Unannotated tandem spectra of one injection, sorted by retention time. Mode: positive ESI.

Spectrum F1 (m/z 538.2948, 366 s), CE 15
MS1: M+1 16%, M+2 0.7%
538.3005 100
538.2873 46
450.1906 12
394.1695 13
366.1705 20
365.1955 14
363.2544 17
363.1705 17
225.1312 14
195.0339 13

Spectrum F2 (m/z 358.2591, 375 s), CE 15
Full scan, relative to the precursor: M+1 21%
358.2572 100
181.1599 11
179.1418 11
164.0733 12
161.1351 14
144.1046 14
144.1010 13
119.0854 11
115.0555 12
103.0575 13

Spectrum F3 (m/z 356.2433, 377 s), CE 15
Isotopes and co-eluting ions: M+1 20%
356.2471 100
356.2397 98
255.2105 42
170.0232 44
169.1051 47
144.1047 83
134.0687 49
133.0652 42
119.0873 52
116.0584 41

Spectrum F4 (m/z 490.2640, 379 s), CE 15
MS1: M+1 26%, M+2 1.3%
490.2653 100
320.1346 6
318.1375 7
317.1368 74
314.2332 37
311.1428 6
255.1613 14
243.0513 8
169.1222 11
153.1270 8

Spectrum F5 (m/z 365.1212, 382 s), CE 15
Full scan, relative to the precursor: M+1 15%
328.0627 18
327.0579 22
274.1485 24
204.0750 17
203.0726 100
199.0217 57
189.0548 17
171.0470 27
160.0545 24
115.0562 47

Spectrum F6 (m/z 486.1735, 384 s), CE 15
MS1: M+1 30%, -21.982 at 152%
486.1721 6
470.2878 3
327.1387 2
312.1506 2
311.2195 5
311.1446 23
310.1420 100
309.2029 2
162.1130 10

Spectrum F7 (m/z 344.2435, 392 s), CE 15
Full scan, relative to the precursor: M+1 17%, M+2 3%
249.0899 77
221.1213 51
199.1131 51
194.1926 53
183.0982 47
159.0509 81
149.1345 100
146.0995 47
137.0457 53
107.0864 49

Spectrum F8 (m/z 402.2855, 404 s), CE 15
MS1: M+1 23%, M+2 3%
402.2871 100
207.1730 14
199.1520 14
189.1657 33
181.1574 12
163.1470 13
133.0987 14
109.1008 13
107.0872 13
105.0692 13

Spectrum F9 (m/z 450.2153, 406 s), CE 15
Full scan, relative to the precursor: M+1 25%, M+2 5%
277.1771 8
277.1426 7
276.1667 16
275.1631 100
179.1414 4
176.1150 2
175.1149 4
161.1335 8
137.1342 3
121.1018 3

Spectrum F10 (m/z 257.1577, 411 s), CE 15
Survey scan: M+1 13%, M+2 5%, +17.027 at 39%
226.1557 83
207.1159 64
203.1410 60
201.1643 83
169.1053 81
155.0877 62
149.1346 100
143.0276 97
133.1017 72
130.0768 61

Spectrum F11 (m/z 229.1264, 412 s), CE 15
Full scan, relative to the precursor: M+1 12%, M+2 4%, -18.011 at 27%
174.1297 27
173.0995 47
147.9720 34
130.0749 42
129.0690 40
121.0637 34
117.0702 54
117.0592 28
111.0027 100
110.9996 72

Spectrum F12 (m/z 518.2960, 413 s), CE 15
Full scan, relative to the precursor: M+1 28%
518.2960 100
345.2408 57
345.1660 29
343.2104 18
342.2680 9
342.2076 50
283.1903 20
181.1597 10
131.0507 24
103.0550 10

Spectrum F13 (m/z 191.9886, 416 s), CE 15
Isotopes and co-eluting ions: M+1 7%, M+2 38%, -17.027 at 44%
176.0619 31
152.0661 35
152.0596 39
137.0928 43
135.1163 65
115.0558 100
113.9634 22
107.0849 40
107.0521 26
105.0740 31

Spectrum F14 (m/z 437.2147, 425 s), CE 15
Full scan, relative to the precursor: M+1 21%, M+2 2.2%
437.2116 100
335.1126 25
265.1782 59
263.2041 31
262.7263 44
261.1841 62
261.1453 52
209.1206 58
179.1261 31
126.9699 31

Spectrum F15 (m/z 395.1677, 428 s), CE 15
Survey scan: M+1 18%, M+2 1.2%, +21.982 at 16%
379.2695 96
215.1446 86
187.0087 100
184.9884 80
173.1332 94
168.0585 84
149.0960 80
147.0825 98
131.0860 76
107.0513 94

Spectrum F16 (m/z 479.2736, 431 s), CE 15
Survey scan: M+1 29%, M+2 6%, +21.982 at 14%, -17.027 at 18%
479.2758 35
462.2434 29
418.2602 90
418.2525 38
331.2105 24
330.2039 56
255.0970 79
172.0764 27
146.0597 37
123.0546 100

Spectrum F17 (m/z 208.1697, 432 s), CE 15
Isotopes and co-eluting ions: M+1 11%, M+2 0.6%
208.1685 76
192.1396 76
180.0980 68
165.0712 95
164.0617 71
124.0241 100
124.0047 98
121.9929 65
120.9836 95
119.0876 95

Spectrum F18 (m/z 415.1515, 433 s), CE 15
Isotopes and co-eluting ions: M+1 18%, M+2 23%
357.3912 55
338.2108 59
299.1498 55
213.1677 61
203.1413 58
201.1619 100
189.1701 85
173.1364 82
109.1028 56
107.0854 56

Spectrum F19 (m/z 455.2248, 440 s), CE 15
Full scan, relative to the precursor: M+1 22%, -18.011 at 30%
401.2287 88
386.1913 72
370.1819 60
343.2263 63
298.0814 100
285.2057 63
281.1736 89
279.1929 80
189.0440 58
173.0638 77

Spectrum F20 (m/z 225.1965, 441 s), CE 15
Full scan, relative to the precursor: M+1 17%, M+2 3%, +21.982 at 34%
167.0864 76
166.9834 78
166.0837 71
163.0050 74
157.0615 73
156.0695 86
144.9088 64
134.0987 100
129.8960 69
122.0279 93

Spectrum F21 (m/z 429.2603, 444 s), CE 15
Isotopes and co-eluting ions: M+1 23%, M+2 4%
411.2491 100
373.1117 63
256.2167 72
255.2087 91
203.1071 54
203.0922 58
191.1432 81
140.9864 58
134.1281 55
119.0865 75

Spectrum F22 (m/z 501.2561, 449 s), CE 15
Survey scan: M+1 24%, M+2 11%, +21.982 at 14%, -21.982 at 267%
486.1975 46
461.1973 100
421.2649 58
403.3228 52
370.9650 54
327.0554 57
259.1285 63
173.1324 55
166.9637 51
162.1110 45

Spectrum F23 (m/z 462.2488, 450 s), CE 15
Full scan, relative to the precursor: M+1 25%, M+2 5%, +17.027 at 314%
450.1692 53
438.9030 51
404.1826 96
386.7865 69
385.2933 75
378.2068 63
269.2146 100
188.0200 59
167.9509 49
101.0104 59

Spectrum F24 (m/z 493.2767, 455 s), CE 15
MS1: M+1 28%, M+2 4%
493.2766 100
476.2706 33
475.2659 70
456.9183 4
417.2603 4
391.1701 12
350.8870 4
343.1565 4
141.0155 4
133.0689 7

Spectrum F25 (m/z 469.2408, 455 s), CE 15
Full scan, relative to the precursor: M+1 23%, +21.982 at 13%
383.1411 37
371.2253 16
370.1313 21
369.1275 55
364.3183 31
296.2337 17
295.2609 17
295.2249 100
205.1022 15
118.9741 22

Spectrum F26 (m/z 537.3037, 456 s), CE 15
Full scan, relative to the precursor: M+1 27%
537.3019 100
520.2897 5
519.2971 15
519.2855 8
511.3206 5
479.2953 5
463.2291 8
362.2360 9
361.2865 5
361.2322 39

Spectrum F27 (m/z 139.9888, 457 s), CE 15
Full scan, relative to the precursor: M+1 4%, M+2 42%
100.9565 100

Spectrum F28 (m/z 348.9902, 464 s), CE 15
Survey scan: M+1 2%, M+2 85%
321.1945 37
192.0454 100
183.1151 44
171.1496 60
165.9598 43
145.0888 44
143.0900 77
117.0524 40
116.0567 56
115.0931 77

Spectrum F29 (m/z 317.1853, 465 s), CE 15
301.2919 61
235.8705 61
217.9294 64
196.8578 50
185.9942 83
183.1149 100
162.0164 39
146.0184 56
130.0728 39
106.0740 49

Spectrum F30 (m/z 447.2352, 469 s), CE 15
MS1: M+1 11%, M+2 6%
447.2407 100
447.2307 37
444.3528 28
432.2410 46
431.2439 33
431.2362 24
399.8282 29
250.1658 28
185.0420 77
169.0520 31

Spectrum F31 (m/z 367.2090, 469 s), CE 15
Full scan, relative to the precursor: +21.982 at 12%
288.1488 89
287.1579 94
239.1653 67
227.9569 72
184.9217 69
169.0501 78
166.1634 100
155.0656 92
141.0696 81
130.0650 89

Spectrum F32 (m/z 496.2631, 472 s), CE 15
496.2637 100
488.2719 37
402.0464 43
353.0812 39
299.1823 51
293.1408 51
290.2270 36
288.1346 41
281.1445 82
218.0403 37

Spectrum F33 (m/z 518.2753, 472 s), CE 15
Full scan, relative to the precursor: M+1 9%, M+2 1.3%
460.4969 47
379.1920 62
379.1269 40
370.2142 41
367.8704 47
345.2357 100
343.1982 40
313.0857 44
250.0967 44
226.1033 75

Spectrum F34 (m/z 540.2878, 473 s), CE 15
540.2894 100
513.2502 7
484.5287 7
473.1634 5
446.4814 4
340.8729 6
305.9288 5
297.1183 4
236.0940 7
150.0928 4

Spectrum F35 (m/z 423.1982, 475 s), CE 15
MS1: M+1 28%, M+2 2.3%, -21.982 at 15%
423.1976 100
405.2287 1
382.0087 1
320.8872 1
318.1370 1
295.1551 1
282.1379 1
210.8357 2
198.1141 1
156.0414 1

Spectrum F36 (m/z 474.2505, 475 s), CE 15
474.2529 100
454.1533 58
401.1819 49
387.1822 56
369.3427 77
255.2013 49
180.0538 51
177.1239 56
165.0011 75
156.9795 60

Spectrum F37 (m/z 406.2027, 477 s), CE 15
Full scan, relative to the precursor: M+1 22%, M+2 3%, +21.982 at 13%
339.1511 54
316.0054 100
308.7570 46
291.0712 56
253.1324 61
243.1742 56
238.1100 51
237.1621 61
208.8962 51
156.8891 51

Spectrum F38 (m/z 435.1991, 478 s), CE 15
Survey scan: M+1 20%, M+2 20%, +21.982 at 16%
371.2992 57
335.2408 80
334.8720 69
289.9139 100
279.0552 86
235.1464 76
217.1816 57
205.9859 57
147.0058 45
118.9704 59

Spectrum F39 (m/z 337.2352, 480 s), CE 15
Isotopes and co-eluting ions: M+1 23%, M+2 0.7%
337.2371 100
334.9440 34
322.2385 22
236.8290 26
233.1070 31
223.0134 23
220.9353 24
209.0480 32
179.1464 27
132.8409 21

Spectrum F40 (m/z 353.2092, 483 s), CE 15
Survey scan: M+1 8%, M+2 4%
309.0860 54
283.1559 79
252.9945 46
185.1340 64
182.0683 66
170.9459 57
163.9500 57
157.1217 100
138.9141 84
135.1173 64

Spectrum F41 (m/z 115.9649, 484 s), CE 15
102.0565 100

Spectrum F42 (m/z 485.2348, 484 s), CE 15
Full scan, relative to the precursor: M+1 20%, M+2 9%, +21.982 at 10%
458.1761 61
450.0865 43
430.7166 46
427.1470 38
387.2127 43
309.2035 100
232.0302 43
200.9295 41
195.0542 46
172.1343 46

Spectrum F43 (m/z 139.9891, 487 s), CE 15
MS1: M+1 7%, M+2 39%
139.0549 100

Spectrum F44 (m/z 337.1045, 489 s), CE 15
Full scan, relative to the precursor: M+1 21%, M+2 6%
272.0083 41
254.0874 51
244.7539 38
242.7431 59
217.1817 64
211.1024 100
186.9136 46

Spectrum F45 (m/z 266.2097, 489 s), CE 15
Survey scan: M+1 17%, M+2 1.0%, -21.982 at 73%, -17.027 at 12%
254.7524 100
204.1410 33
190.0220 67
178.9126 56
175.8011 53
159.0894 77
146.0683 35
144.0961 67
138.9665 33

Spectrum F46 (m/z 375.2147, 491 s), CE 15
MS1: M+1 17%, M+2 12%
350.0872 45
340.2166 100
330.3958 68
305.0341 45
256.2344 55
249.1611 60
247.0357 62
198.8917 43
172.9898 60
152.9660 49

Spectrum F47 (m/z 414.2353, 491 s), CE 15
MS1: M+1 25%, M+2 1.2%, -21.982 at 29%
340.7378 86
339.2159 83
301.1390 60
245.0531 100
216.1358 69
168.0305 86
164.0590 80
157.1012 69
147.1145 57
118.0224 97

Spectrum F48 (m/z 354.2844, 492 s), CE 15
315.1892 77
266.0560 58
256.2204 85
250.9540 90
238.1123 83
236.0964 83
181.1206 83
171.1129 100
147.1198 65
133.1046 60

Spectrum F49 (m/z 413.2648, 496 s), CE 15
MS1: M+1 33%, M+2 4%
413.2683 77
370.2367 51
301.1727 70
295.6932 56
285.1707 49
230.1800 60
215.1060 56
165.0679 72
158.1022 100
140.0145 65

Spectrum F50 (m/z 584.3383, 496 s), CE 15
570.3094 43
549.9592 30
540.6154 62
516.1132 31
444.8981 69
355.2482 38
349.1837 33
184.9794 43
121.0282 100
113.0594 39

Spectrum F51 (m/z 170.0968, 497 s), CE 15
170.0956 100
169.0658 24

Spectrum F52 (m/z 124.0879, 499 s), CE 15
117.0899 100

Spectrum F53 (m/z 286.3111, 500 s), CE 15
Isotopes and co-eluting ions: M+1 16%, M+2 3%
269.1306 100
242.9078 91
216.0913 44
213.1927 56
175.0756 62
174.1288 58
161.1331 69
129.0715 56
118.0758 51
115.0532 66

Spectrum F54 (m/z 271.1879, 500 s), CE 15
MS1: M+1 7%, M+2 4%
253.7357 60
245.1282 56
229.1532 58
189.1103 65
183.1916 53
171.1181 55
158.2060 56
132.1619 86
129.0607 70
121.1015 100

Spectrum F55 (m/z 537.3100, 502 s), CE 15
489.3095 62
487.7830 100
442.7323 94
388.1247 70
365.1085 77
334.2214 92
310.8006 64
304.6950 79
294.0759 72
144.8718 83

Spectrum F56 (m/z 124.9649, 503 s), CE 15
124.1688 100

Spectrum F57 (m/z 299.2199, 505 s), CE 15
240.1795 62
217.8884 57
198.0405 51
184.0951 83
183.0830 100
174.9848 60
165.0488 62
135.0919 57
122.0802 72
104.0973 51

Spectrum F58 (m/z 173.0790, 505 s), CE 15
161.0611 100

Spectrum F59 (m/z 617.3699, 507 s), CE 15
617.3652 100
613.5661 4
609.3494 5
599.8331 5
583.2437 4
574.4470 4
472.2572 4
463.2480 4
344.0505 5
236.1738 4

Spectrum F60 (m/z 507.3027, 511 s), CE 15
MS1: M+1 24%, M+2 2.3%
507.3027 100
465.2513 3
406.3153 3
366.3518 3
347.1723 3
323.1667 3
311.2943 3
297.1339 5
287.1475 3
235.8448 3

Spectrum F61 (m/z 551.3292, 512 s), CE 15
551.3331 100
548.3394 10
492.4153 11
429.7636 10
398.7803 10
378.2806 44
372.3119 14
368.8033 13
336.7935 9
145.0031 16

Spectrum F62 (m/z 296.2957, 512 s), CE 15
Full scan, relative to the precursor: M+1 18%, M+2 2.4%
280.1422 40
226.0736 93
215.8903 36
207.1122 33
197.1311 100
167.0853 36
150.0757 48

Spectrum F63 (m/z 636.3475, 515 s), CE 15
636.3480 100
621.8499 25
621.3538 16
602.8491 10
592.8295 18
561.8564 12
561.0912 11
527.8301 10
390.8433 10
346.0545 10

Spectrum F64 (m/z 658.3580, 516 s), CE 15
658.3654 100
642.7397 44
639.3750 56
639.0236 42
634.6830 55
606.6061 61
542.3309 44
443.8716 36
428.4495 34
334.2405 36

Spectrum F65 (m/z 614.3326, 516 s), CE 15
614.3383 100
614.3288 59
609.8862 36
594.8584 28
590.9948 30
580.8333 52
569.3157 35
337.9279 38
254.9834 25
241.8976 27

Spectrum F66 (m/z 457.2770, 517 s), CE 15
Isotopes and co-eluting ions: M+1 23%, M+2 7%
457.2829 66
457.2723 100
419.2217 47
414.1225 29
354.7683 26
299.1335 27
251.1604 41
156.0947 21
124.0902 26
111.0424 26

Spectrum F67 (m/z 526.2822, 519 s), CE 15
526.2878 100
482.8745 10
466.6771 13
441.7424 19
419.2213 10
396.8106 11
365.8559 17
343.2203 10
320.3380 14
225.1299 17

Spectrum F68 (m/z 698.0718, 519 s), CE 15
698.0726 100
679.3690 3
675.0582 4
674.7238 3
668.9572 5
660.9283 3
654.0543 4
642.4115 3
636.1484 3
618.9790 3

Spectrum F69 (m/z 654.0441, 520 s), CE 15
654.0483 100
652.1902 2
647.3457 1
637.6312 1
633.7430 1
625.6744 1
625.3399 2
581.3141 1
573.1367 1
441.7413 1

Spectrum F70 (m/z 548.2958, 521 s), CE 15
533.3040 82
527.4591 50
525.2794 53
522.7778 53
513.2628 65
507.7939 59
486.8535 47
452.2988 49
349.1866 76
329.2502 100

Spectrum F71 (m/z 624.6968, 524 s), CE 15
624.6967 100
601.0083 1
595.6768 2
581.6716 1
581.0065 4
580.6700 7
565.9923 2
536.9711 1
535.1316 1
495.2486 2

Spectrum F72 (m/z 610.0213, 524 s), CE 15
610.0212 100
603.3335 1
602.7034 1
586.6693 2
580.6794 2
573.3201 1
566.6630 1
566.3270 2
565.9895 4
547.9460 2

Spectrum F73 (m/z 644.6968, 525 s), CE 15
644.6987 100
637.9523 17
625.3606 22
625.0264 44
624.6972 23
624.5410 20
580.0032 18
519.9387 17
475.2339 18
335.1237 40

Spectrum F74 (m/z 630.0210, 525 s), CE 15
630.0218 100
625.8449 30
610.6993 42
610.3641 63
610.3511 69
610.0267 51
610.0113 50
566.0037 38
374.0074 27
271.1529 31

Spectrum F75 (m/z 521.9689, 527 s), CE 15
521.9691 100
508.2785 1
507.2771 1
463.2588 1
419.2240 2
361.1884 2
331.1747 1
271.1499 1
155.0704 1
134.9775 1

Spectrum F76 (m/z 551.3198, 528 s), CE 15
551.3212 100
531.9691 2
522.9694 2
522.2980 2
490.1064 2
489.7664 2
470.0609 2
463.9066 2
431.4968 2
374.9356 12

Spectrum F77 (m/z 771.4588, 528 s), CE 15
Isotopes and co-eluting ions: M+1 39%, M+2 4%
771.4586 100
736.4210 2
728.4071 1
706.4243 1
705.9368 1
705.9186 1
705.4156 3
515.2709 1
485.2594 1
441.2315 1

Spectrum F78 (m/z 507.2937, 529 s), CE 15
507.2956 100
478.9424 2
463.2573 1
451.2311 2
398.2174 1
397.7013 2
328.0957 1
291.0580 1
287.1487 1
118.9963 1

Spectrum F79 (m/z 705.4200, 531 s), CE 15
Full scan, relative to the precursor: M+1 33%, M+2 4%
705.4194 100
695.9428 1
670.3804 1
639.8837 1
581.3158 1
570.9896 1
559.2979 1
463.7505 1

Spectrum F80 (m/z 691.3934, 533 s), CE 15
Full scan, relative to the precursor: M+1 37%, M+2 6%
691.3934 100
661.3912 3
644.6547 2
624.3684 2
585.7748 2
570.6350 3
542.6273 2
460.7656 2
428.1346 3
336.2454 1

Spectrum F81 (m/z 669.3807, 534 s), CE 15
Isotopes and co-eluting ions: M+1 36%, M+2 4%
669.3829 100
641.3904 2
639.3883 2
639.3763 5
602.0637 2
595.3290 3
586.3773 2
581.3994 2
508.2830 2
139.0755 2

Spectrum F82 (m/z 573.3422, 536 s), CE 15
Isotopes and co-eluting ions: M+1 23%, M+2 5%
573.3430 100
551.9623 2
551.3156 3
538.3159 2
510.2811 5
479.4881 2
466.5313 2
447.2240 2
428.4113 2
327.6566 2

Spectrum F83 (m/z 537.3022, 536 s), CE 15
537.3036 93
508.3099 23
507.3031 100
452.2288 31
407.1996 43
371.3549 31
295.1478 47
182.9574 22
161.1913 27
100.0730 24

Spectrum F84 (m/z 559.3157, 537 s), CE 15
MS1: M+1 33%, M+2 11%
559.3163 67
536.3091 37
534.3260 51
529.3191 100
441.2680 63
414.8877 30
323.1621 24
290.7338 29
183.0641 24
152.9745 24

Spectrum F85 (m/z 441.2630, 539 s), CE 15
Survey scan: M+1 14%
441.2631 100
403.2315 2
391.1705 3
331.1738 3
331.1671 3
281.2056 2
271.1504 2
257.1378 2
237.9382 3
189.0183 3

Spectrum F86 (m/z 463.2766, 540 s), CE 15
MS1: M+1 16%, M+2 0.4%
463.2782 100
453.7121 5
419.2294 9
400.2054 11
271.7976 5
261.2207 7
243.1161 6
227.1988 8
222.1219 5
184.2311 5

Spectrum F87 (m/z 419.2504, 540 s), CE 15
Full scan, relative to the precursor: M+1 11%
419.2498 100
416.2640 5
391.1877 6
376.1665 5
361.2567 5
321.1928 6
319.9797 5
288.1176 5
227.7471 5
200.1429 6

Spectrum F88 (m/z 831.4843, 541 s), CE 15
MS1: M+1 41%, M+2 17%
831.4848 100
820.3538 1
800.3284 1
772.4924 1
734.4366 2
724.4084 1
671.0214 1
594.3474 1
505.2581 1
345.2407 1

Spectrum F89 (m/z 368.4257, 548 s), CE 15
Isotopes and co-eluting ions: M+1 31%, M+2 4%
368.4250 100
329.2213 2
327.0882 1
285.1112 1
283.2611 2
239.7502 1
213.0404 2
170.0451 1
120.0768 2
106.0539 1

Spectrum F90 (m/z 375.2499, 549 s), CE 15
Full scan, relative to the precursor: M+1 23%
375.2495 100
350.3178 12
349.1961 18
297.2423 9
262.8420 12
251.1868 7
220.0133 13
184.8880 9
121.0679 7
114.8914 7

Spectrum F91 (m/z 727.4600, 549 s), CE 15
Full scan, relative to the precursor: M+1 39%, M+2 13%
727.4627 100
684.4263 5
681.4346 7
657.9353 8
652.8828 8
641.7277 16
609.8732 7
608.8577 7
550.3223 7
429.0513 7

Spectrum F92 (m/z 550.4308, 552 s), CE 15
550.4379 100
550.4292 60
544.4456 57
510.2563 87
438.4294 63
186.9160 79
170.0451 61
165.0361 65
142.9689 57
115.0921 75

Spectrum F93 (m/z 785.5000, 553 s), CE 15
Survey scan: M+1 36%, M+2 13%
785.5024 100
761.2208 3
730.3034 6
692.5373 3
668.8682 4
668.3812 3
608.1095 3
606.0256 4
552.2296 3
158.9644 3

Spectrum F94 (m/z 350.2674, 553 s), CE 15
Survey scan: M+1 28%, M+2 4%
313.2113 44
309.2040 67
239.1253 100
189.0533 56
184.8903 41
151.0962 77
143.0926 56
136.0857 72
134.1069 51

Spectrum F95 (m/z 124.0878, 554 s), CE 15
124.0895 100
107.0623 90

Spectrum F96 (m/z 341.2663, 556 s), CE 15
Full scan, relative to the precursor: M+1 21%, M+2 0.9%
341.2674 100
337.0156 7
328.2585 8
301.0836 9
297.1667 6
252.1086 5
208.0533 5
167.0121 4
147.1146 8
112.1058 5

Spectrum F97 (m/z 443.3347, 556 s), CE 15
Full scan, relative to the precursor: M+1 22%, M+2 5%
443.3342 100
416.9110 1
408.4047 1
379.4164 1
333.1908 1
331.1912 2
327.1290 2
312.0822 3
299.2179 1
142.9390 2

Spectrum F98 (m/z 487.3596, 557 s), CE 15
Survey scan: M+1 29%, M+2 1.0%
487.3618 100
430.0368 2
429.3200 2
355.9161 1
340.3067 2
336.9212 1
330.3388 2
306.1879 1
187.0596 1
179.0707 2

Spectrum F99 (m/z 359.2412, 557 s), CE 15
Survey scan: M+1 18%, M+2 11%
359.2401 100
336.0753 3
326.8398 2
272.1834 4
262.1669 4
247.1025 3
242.0109 4
233.1874 3
224.0310 3
119.0905 2

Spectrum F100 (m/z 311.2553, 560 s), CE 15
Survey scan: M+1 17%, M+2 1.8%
311.2542 56
297.0829 76
248.1032 62
225.1711 56
184.7983 56
180.0876 56
153.0679 68
144.9068 68
136.8214 100
106.0668 82

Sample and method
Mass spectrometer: Waters SYNAPT G2-S
